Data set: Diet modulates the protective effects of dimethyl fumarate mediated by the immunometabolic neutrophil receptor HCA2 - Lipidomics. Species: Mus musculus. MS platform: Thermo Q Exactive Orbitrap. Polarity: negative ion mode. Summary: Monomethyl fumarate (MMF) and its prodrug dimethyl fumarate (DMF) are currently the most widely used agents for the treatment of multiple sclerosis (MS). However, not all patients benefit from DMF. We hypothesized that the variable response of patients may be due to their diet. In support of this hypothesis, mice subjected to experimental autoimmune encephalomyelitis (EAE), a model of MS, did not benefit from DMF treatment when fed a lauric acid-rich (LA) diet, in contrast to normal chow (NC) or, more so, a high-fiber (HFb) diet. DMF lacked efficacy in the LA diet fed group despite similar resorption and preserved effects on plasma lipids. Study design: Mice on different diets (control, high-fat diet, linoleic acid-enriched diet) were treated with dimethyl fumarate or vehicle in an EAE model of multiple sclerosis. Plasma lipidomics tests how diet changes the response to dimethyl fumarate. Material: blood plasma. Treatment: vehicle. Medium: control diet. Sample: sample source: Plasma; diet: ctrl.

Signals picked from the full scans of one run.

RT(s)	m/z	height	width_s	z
1235	564.9366	6.1e4	13	-
1235	524.8973	5.9e4	16	-
1235	379.1566	5.6e4	65	1
1235	701.1012	5.6e4	16	-
1235	580.8667	5.4e4	16	-
1235	1325.8831	5.3e4	13	1
1235	630.8862	5.3e4	16	-
1235	632.9247	5.2e4	13	-
1235	598.8532	5.1e4	13	-
1235	660.8725	5.0e4	16	-
1235	512.8786	4.9e4	16	-
1235	684.9166	4.8e4	16	-
1235	769.0888	4.4e4	16	-
1235	1427.9948	4.4e4	21	1
1235	728.8601	4.3e4	13	-
1235	698.8734	4.2e4	16	-
1235	1393.8703	4.1e4	13	1
1235	648.8547	4.1e4	16	-
1235	394.8904	3.8e4	19	-
1235	562.8985	3.7e4	16	-
1235	393.1720	3.5e4	115	-
1235	752.9035	3.5e4	16	-
1235	820.8920	3.3e4	16	-
1235	469.9130	3.2e4	13	-
1235	612.8691	3.2e4	13	-
1237	1121.9212	4.2e5	23	1
1237	1189.9085	1.3e5	18	1
1237	1163.8937	1.2e5	21	1
1237	339.2004	1.2e5	340	-
1237	1231.8798	7.0e4	16	1
1237	948.8620	4.9e4	13	1
1237	1367.8541	4.5e4	13	1
1237	1299.8654	4.5e4	16	1
1237	409.3112	4.1e4	119	1
1237	998.8774	3.5e4	16	-
1240	966.8506	2.5e5	13	1
1240	428.0692	4.5e4	39	-
1243	1095.9060	4.2e5	23	1
1243	1069.8893	9.3e4	18	1
1243	607.6040	3.4e4	83	-
